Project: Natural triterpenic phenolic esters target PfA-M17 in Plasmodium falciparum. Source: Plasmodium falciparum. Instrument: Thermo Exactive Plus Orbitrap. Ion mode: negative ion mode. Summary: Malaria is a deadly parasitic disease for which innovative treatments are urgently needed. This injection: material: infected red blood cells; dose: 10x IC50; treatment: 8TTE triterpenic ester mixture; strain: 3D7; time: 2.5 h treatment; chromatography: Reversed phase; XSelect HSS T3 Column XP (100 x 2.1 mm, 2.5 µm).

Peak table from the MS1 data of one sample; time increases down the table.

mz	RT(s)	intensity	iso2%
415.352	1242	1.3e6	-
654.503	1242	8.2e5	-
406.235	1242	7.7e5	-
470.358	1242	5.7e5	-
626.508	1242	5.5e5	-
360.274	1242	5.2e5	-
449.337	1242	4.8e5	-
420.293	1242	4.5e5	-
568.467	1242	1.0e6	-
466.363	1242	9.7e5	-
353.199	1242	7.3e5	-
699.597	1242	3.9e5	-
536.404	1242	3.8e5	-
269.222	1243	1.2e6	-
428.347	1243	4.9e5	-
395.261	1243	3.9e5	-
430.363	1243	1.4e6	-
481.362	1243	7.3e5	-
412.287	1243	6.7e5	-
370.342	1243	4.6e5	-
341.279	1244	3.5e6	-
389.262	1244	1.2e6	-
293.186	1244	7.6e5	-
566.451	1244	4.6e5	-
635.509	1244	3.8e5	-
449.300	1244	3.6e6	-
567.483	1244	3.0e6	-
344.258	1244	1.2e6	-
625.524	1244	1.2e6	-
388.265	1244	6.6e5	-
637.524	1244	6.5e5	-
336.253	1245	2.0e6	-
450.345	1245	2.0e6	-
377.256	1245	1.4e6	29
474.389	1245	1.4e6	-
379.295	1245	9.6e5	-
569.498	1245	9.4e5	-
319.214	1245	9.1e5	-
493.362	1245	8.1e5	-
457.399	1245	8.1e5	-
698.613	1245	6.7e5	-
485.277	1245	6.7e5	-
621.529	1245	6.3e5	-
430.326	1245	6.3e5	-
452.342	1245	4.9e5	-
510.389	1245	4.3e5	-
512.404	1245	4.2e5	-
375.277	1245	4.2e5	-
707.566	1245	3.9e5	-
479.347	1245	3.8e5	-
334.237	1245	3.3e6	-
403.295	1245	1.9e6	-
419.290	1245	1.6e6	-
373.261	1245	1.5e6	32
451.352	1245	1.4e6	-
413.373	1245	1.4e6	-
380.279	1245	1.2e6	-
498.425	1245	8.7e5	-
414.368	1245	7.6e5	-
285.253	1245	7.4e5	-
373.305	1245	7.0e5	-
432.382	1245	6.6e5	-
448.304	1245	5.8e5	-
705.550	1245	5.7e5	-
321.230	1245	4.9e5	-
459.306	1245	3.8e5	-
414.284	1246	1.1e6	-
320.258	1246	6.2e5	-
652.535	1246	5.0e5	-
481.326	1247	2.8e6	-
387.285	1247	2.0e6	-
455.347	1247	1.5e6	-
392.243	1247	1.4e6	-
327.264	1247	9.3e5	-
363.240	1247	7.7e5	-
457.282	1247	7.5e5	34
335.209	1247	4.7e5	-
337.285	1248	2.5e6	-
295.226	1248	6.0e5	-
445.305	1248	1.6e6	15
456.342	1249	8.6e5	-
424.342	1249	8.4e5	-
404.267	1249	2.0e6	30
297.242	1249	1.1e6	-
723.561	1249	5.2e5	-
740.587	1249	4.7e5	-
595.441	1249	4.2e5	-
451.316	1250	1.8e6	-
377.279	1250	1.4e6	-
332.222	1250	8.6e5	-
306.242	1250	5.9e5	-
391.295	1250	5.1e5	-
554.524	1250	4.1e5	-
473.393	1250	3.9e5	-
453.331	1251	3.4e6	-
407.326	1251	3.3e6	-
250.144	1251	8.1e5	-
422.337	1251	7.3e5	-
458.313	1251	6.2e5	-
438.332	1251	5.6e5	-
